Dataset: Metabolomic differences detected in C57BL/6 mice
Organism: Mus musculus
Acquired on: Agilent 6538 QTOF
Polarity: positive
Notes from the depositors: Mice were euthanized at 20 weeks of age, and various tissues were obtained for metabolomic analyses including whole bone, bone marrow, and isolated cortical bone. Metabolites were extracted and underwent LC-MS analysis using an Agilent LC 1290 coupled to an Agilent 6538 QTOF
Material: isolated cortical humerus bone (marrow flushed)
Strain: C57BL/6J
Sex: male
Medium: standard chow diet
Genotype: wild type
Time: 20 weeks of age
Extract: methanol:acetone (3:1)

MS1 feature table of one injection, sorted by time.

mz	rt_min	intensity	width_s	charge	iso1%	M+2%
708.800	22.52	1.4e3	10	-	-	-
121.964	22.52	1.3e3	22	-	-	-
437.867	22.55	3.2e3	37	-	-	-
106.955	22.55	3.0e3	26	-	-	-
204.058	22.55	1.8e3	45	-	-	-
298.022	22.55	1.5e3	14	-	-	-
342.862	22.55	1.4e3	60	-	-	-
198.125	22.57	4.6e3	110	-	-	-
368.417	22.57	2.4e3	79	-	-	-
269.985	22.57	1.5e3	22	-	-	-
684.795	22.57	1.4e3	7	-	-	-
369.252	22.57	1.3e3	7	-	-	-
295.147	22.59	2.5e3	104	-	-	-
252.871	22.59	2.1e3	33	-	-	-
399.305	22.59	1.7e3	14	-	-	-
872.809	22.59	1.7e3	52	-	-	-
163.125	22.59	1.7e3	27	-	-	-
767.773	22.59	1.3e3	31	-	-	-
305.148	22.61	5.5e3	27	-	-	-
447.894	22.61	4.6e3	22	-	-	-
573.840	22.61	2.6e3	37	-	-	-
462.862	22.61	2.1e3	53	-	-	-
203.061	22.61	1.7e3	46	-	-	-
718.845	22.61	1.7e3	11	-	-	-
114.088	22.61	1.4e3	25	-	-	-
550.620	22.64	5.0e3	53	-	-	-
317.116	22.64	1.5e3	16	-	-	-
523.589	22.64	1.4e3	27	-	-	-
696.640	22.64	1.4e3	20	-	-	-
430.382	22.64	1.4e3	60	-	-	-
625.854	22.66	3.0e3	53	-	-	-
116.102	22.66	2.7e3	12	-	-	-
804.829	22.66	1.8e3	27	-	-	-
233.072	22.66	1.4e3	15	-	-	-
437.183	22.68	5.4e3	35	-	-	-
693.843	22.68	2.9e3	59	-	-	-
489.882	22.68	2.4e3	42	-	-	-
421.896	22.68	2.3e3	30	-	-	-
761.829	22.68	1.9e3	52	-	-	-
786.826	22.68	1.9e3	18	-	-	-
